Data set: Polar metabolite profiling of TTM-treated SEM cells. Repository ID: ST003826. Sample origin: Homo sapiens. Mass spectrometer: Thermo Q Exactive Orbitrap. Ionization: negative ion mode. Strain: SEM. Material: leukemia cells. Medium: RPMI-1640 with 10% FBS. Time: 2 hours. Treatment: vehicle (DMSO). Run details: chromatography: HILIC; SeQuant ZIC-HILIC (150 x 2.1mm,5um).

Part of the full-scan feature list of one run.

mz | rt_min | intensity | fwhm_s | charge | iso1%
131.036 | 0.47 | 2.9e5 | 65 | - | -
117.928 | 0.59 | 2.0e5 | 83 | - | -
83.025 | 0.67 | 2.6e5 | 76 | - | -
106.041 | 0.67 | 2.4e5 | 19 | - | -
107.036 | 0.71 | 2.1e5 | 33 | - | -
137.940 | 0.83 | 6.1e5 | 198 | - | -
106.041 | 1.26 | 4.0e5 | 5 | - | -
109.040 | 1.26 | 2.0e5 | 55 | - | -
272.883 | 1.28 | 2.1e6 | 75 | - | -
195.905 | 1.28 | 7.8e5 | 71 | - | -
273.882 | 1.28 | 4.4e5 | 75 | - | -
192.911 | 1.28 | 2.7e5 | 70 | - | -
350.860 | 1.28 | 2.3e5 | 74 | - | -
116.928 | 1.30 | 1.6e6 | 85 | - | -
170.997 | 1.30 | 2.6e5 | 26 | - | -
821.533 | 1.34 | 2.6e5 | 9 | - | -
834.531 | 1.35 | 1.6e6 | 13 | 1 | 65
863.568 | 1.35 | 1.2e6 | 13 | 1 | 52
836.547 | 1.35 | 1.0e6 | 10 | 1 | 51
534.301 | 1.35 | 8.9e5 | 8 | 1 | 29
865.506 | 1.35 | 8.4e5 | 10 | 1 | 57
775.552 | 1.35 | 8.2e5 | 15 | 1 | 69
773.537 | 1.35 | 6.2e5 | 8 | - | -
810.532 | 1.35 | 5.9e5 | 14 | 1 | 46
911.567 | 1.35 | 5.6e5 | 10 | 1 | 52
909.552 | 1.35 | 4.2e5 | 12 | 1 | 58
913.582 | 1.35 | 3.1e5 | 14 | - | -
833.519 | 1.35 | 3.0e5 | 13 | - | -
857.521 | 1.35 | 2.1e5 | 10 | - | -
887.567 | 1.37 | 3.4e6 | 13 | 1 | 46
484.305 | 1.37 | 2.9e6 | 10 | 1 | 30
861.553 | 1.37 | 1.5e6 | 12 | 1 | 48
766.542 | 1.37 | 1.4e6 | 26 | 1 | 54
883.537 | 1.37 | 1.3e6 | 12 | 1 | 53
748.530 | 1.37 | 1.3e6 | 16 | 1 | 57
786.532 | 1.37 | 1.2e6 | 15 | 1 | 49
747.519 | 1.37 | 1.2e6 | 12 | - | -
626.272 | 1.37 | 1.2e6 | 10 | 1 | 29
764.525 | 1.37 | 1.1e6 | 22 | - | -
722.515 | 1.37 | 1.0e6 | 15 | 1 | 47
760.517 | 1.37 | 1.0e6 | 12 | 1 | 50
774.545 | 1.37 | 7.6e5 | 17 | - | -
819.520 | 1.37 | 7.4e5 | 9 | 1 | 42
812.547 | 1.37 | 6.0e5 | 15 | 1 | 45
802.562 | 1.37 | 4.7e5 | 20 | - | -
859.537 | 1.37 | 3.5e5 | 8 | 1 | 60
717.300 | 1.37 | 3.1e5 | 9 | - | -
814.562 | 1.37 | 3.0e5 | 16 | 1 | 59
72.703 | 1.37 | 2.9e5 | 9 | - | -
326.269 | 1.37 | 2.8e5 | 8 | - | -
668.282 | 1.37 | 2.0e5 | 8 | - | -
284.259 | 1.39 | 1.7e6 | 9 | 1 | 22
312.290 | 1.39 | 1.7e6 | 12 | 1 | 21
328.285 | 1.39 | 1.2e6 | 9 | 1 | 22
282.280 | 1.39 | 8.9e5 | 9 | 1 | 18
313.078 | 1.39 | 6.2e5 | 10 | - | -
456.273 | 1.39 | 5.7e5 | 9 | 1 | 20
599.500 | 1.39 | 5.0e5 | 9 | - | -
143.915 | 1.39 | 3.5e5 | 7 | - | -
434.308 | 1.41 | 1.4e6 | 8 | 1 | 25
165.040 | 1.41 | 1.1e6 | 13 | - | -
473.282 | 1.41 | 9.7e5 | 13 | 1 | 30
536.503 | 1.41 | 8.5e5 | 9 | 1 | 41
698.559 | 1.41 | 7.9e5 | 17 | - | -
697.293 | 1.41 | 4.4e5 | 9 | 1 | 56
463.264 | 1.41 | 3.4e5 | 12 | 2 | 49
575.994 | 1.41 | 2.6e5 | 8 | - | -
945.358 | 1.41 | 2.5e5 | 8 | 1 | 59
298.275 | 1.41 | 2.1e5 | 6 | - | -
339.199 | 1.43 | 1.2e6 | 15 | 1 | 26
842.558 | 1.43 | 5.5e5 | 25 | 1 | 57
746.513 | 1.43 | 5.4e5 | 22 | - | -
765.529 | 1.43 | 5.3e5 | 21 | - | -
894.587 | 1.43 | 5.1e5 | 25 | 1 | 68
716.525 | 1.43 | 4.5e5 | 28 | - | -
406.277 | 1.43 | 2.1e5 | 8 | - | -
792.542 | 1.45 | 3.4e6 | 25 | 1 | 45
750.548 | 1.45 | 1.6e6 | 48 | 1 | 49
743.544 | 1.45 | 7.8e5 | 40 | - | -
752.563 | 1.45 | 6.4e5 | 63 | - | -
892.573 | 1.45 | 6.3e5 | 18 | 1 | 64
720.499 | 1.45 | 3.9e5 | 16 | - | -
388.154 | 1.45 | 3.7e5 | 9 | - | -
740.525 | 1.45 | 3.6e5 | 10 | - | -
817.545 | 1.45 | 2.1e5 | 5 | - | -
325.184 | 1.47 | 3.3e6 | 16 | 1 | 21
818.557 | 1.47 | 2.6e6 | 29 | 1 | 44
848.605 | 1.47 | 2.4e6 | 67 | - | -
297.152 | 1.47 | 1.9e6 | 17 | 1 | 21
251.165 | 1.47 | 1.5e6 | 24 | - | -
870.589 | 1.47 | 1.1e6 | 29 | - | -
265.147 | 1.47 | 1.1e6 | 7 | - | -
844.574 | 1.47 | 9.4e5 | 28 | 1 | 50
860.611 | 1.47 | 5.8e5 | 25 | - | -
866.557 | 1.47 | 5.4e5 | 16 | 1 | 81
268.982 | 1.47 | 4.7e5 | 14 | - | -
699.563 | 1.47 | 4.3e5 | 16 | - | -
850.611 | 1.47 | 4.1e5 | 60 | - | -
616.471 | 1.47 | 3.8e5 | 31 | - | -
806.557 | 1.47 | 3.5e5 | 28 | - | -
353.199 | 1.47 | 3.3e5 | 13 | - | -
823.583 | 1.47 | 2.4e5 | 23 | - | -
311.168 | 1.49 | 3.8e6 | 17 | 1 | 19
298.942 | 1.49 | 1.3e6 | 10 | - | -
456.963 | 1.49 | 8.7e5 | 17 | - | -
269.248 | 1.49 | 7.8e5 | 20 | - | -
778.562 | 1.49 | 6.8e5 | 10 | 1 | 31
305.018 | 1.49 | 5.6e5 | 13 | - | -
768.557 | 1.49 | 5.6e5 | 51 | 1 | 58
337.012 | 1.49 | 5.3e5 | 13 | - | -
700.531 | 1.49 | 5.2e5 | 58 | - | -
382.997 | 1.49 | 4.7e5 | 28 | - | -
156.001 | 1.49 | 3.2e5 | 25 | - | -
552.271 | 1.49 | 3.2e5 | 29 | - | -
873.607 | 1.49 | 3.2e5 | 39 | - | -
761.552 | 1.49 | 3.1e5 | 10 | - | -
108.003 | 1.49 | 2.6e5 | 9 | - | -
278.982 | 1.49 | 2.5e5 | 9 | - | -
156.996 | 1.49 | 2.5e5 | 18 | - | -
277.974 | 1.49 | 2.4e5 | 8 | - | -
106.996 | 1.49 | 2.2e5 | 14 | - | -
425.003 | 1.51 | 3.8e6 | 11 | - | -
152.988 | 1.51 | 3.1e6 | 23 | - | -
763.564 | 1.51 | 2.5e6 | 38 | 1 | 50
276.987 | 1.51 | 2.4e6 | 17 | - | -
378.980 | 1.51 | 2.1e6 | 18 | - | -
281.248 | 1.51 | 1.5e6 | 23 | 1 | 20
455.970 | 1.51 | 1.1e6 | 29 | - | -
447.133 | 1.51 | 1.0e6 | 17 | - | -
369.980 | 1.51 | 1.0e6 | 11 | - | -
226.006 | 1.51 | 8.9e5 | 18 | - | -
366.981 | 1.51 | 7.3e5 | 17 | - | -
724.529 | 1.51 | 6.6e5 | 28 | - | -
363.977 | 1.51 | 6.2e5 | 18 | - | -
874.619 | 1.51 | 4.9e5 | 30 | - | -
135.986 | 1.51 | 4.7e5 | 15 | - | -
182.028 | 1.51 | 3.4e5 | 16 | - | -
728.561 | 1.51 | 3.1e5 | 14 | - | -
832.572 | 1.51 | 3.1e5 | 25 | - | -
381.229 | 1.51 | 3.0e5 | 13 | - | -
482.253 | 1.51 | 2.7e5 | 10 | - | -
257.239 | 1.51 | 2.6e5 | 6 | - | -
235.170 | 1.51 | 2.5e5 | 25 | - | -
671.465 | 1.51 | 2.3e5 | 11 | - | -
218.986 | 1.51 | 2.2e5 | 7 | - | -
726.546 | 1.51 | 2.2e5 | 13 | - | -
422.972 | 1.53 | 2.1e6 | 18 | - | -
798.251 | 1.53 | 1.6e6 | 13 | 1 | 46
94.114 | 1.53 | 1.3e6 | 6 | - | -
868.574 | 1.53 | 1.0e6 | 25 | 1 | 59
378.973 | 1.53 | 7.2e5 | 28 | - | -
94.112 | 1.53 | 7.2e5 | 15 | - | -
241.217 | 1.53 | 6.5e5 | 18 | - | -
878.974 | 1.53 | 6.4e5 | 14 | - | -
226.028 | 1.53 | 5.2e5 | 13 | - | -
409.984 | 1.53 | 4.5e5 | 18 | - | -
94.225 | 1.53 | 4.1e5 | 11 | - | -
253.217 | 1.53 | 3.4e5 | 26 | - | -
225.010 | 1.53 | 3.4e5 | 14 | - | -
816.032 | 1.53 | 3.3e5 | 14 | - | -
422.764 | 1.53 | 3.2e5 | 10 | - | -
341.179 | 1.53 | 3.2e5 | 13 | - | -
309.984 | 1.53 | 2.4e5 | 25 | - | -
154.994 | 1.53 | 2.4e5 | 15 | - | -
673.483 | 1.53 | 2.3e5 | 14 | - | -
423.019 | 1.55 | 1.8e6 | 15 | - | -
742.541 | 1.55 | 1.6e6 | 43 | - | -
260.992 | 1.55 | 1.2e6 | 18 | - | -
426.986 | 1.55 | 6.6e5 | 15 | - | -
154.996 | 1.55 | 6.6e5 | 16 | - | -
373.991 | 1.55 | 5.1e5 | 10 | - | -
506.977 | 1.55 | 4.9e5 | 23 | - | -
336.011 | 1.55 | 4.7e5 | 9 | - | -
699.497 | 1.55 | 4.1e5 | 22 | - | -
271.227 | 1.55 | 3.2e5 | 26 | - | -
252.168 | 1.55 | 3.1e5 | 18 | - | -
94.224 | 1.55 | 2.6e5 | 16 | - | -
275.979 | 1.57 | 2.2e6 | 18 | - | -
391.023 | 1.57 | 1.8e6 | 14 | 1 | 23
256.236 | 1.57 | 1.7e6 | 20 | - | -
224.002 | 1.57 | 1.2e6 | 20 | - | -
239.059 | 1.57 | 1.0e6 | 21 | - | -
350.016 | 1.57 | 8.5e5 | 18 | - | -
872.603 | 1.57 | 6.2e5 | 17 | - | -
871.592 | 1.57 | 5.1e5 | 32 | - | -
584.356 | 1.57 | 4.8e5 | 25 | - | -
506.287 | 1.57 | 4.8e5 | 24 | - | -
313.238 | 1.57 | 4.1e5 | 25 | - | -
327.163 | 1.57 | 3.1e5 | 23 | - | -
313.164 | 1.57 | 3.0e5 | 18 | - | -
318.997 | 1.57 | 2.9e5 | 22 | - | -
554.288 | 1.57 | 2.7e5 | 24 | - | -
214.000 | 1.57 | 2.3e5 | 9 | - | -
154.984 | 1.57 | 2.2e5 | 8 | - | -
408.980 | 1.58 | 3.0e6 | 18 | - | -
420.032 | 1.58 | 1.6e6 | 18 | 1 | 22
227.201 | 1.58 | 1.1e6 | 20 | - | -
259.984 | 1.58 | 9.9e5 | 18 | - | -
528.272 | 1.58 | 9.9e5 | 24 | - | -
336.020 | 1.58 | 7.9e5 | 18 | - | -
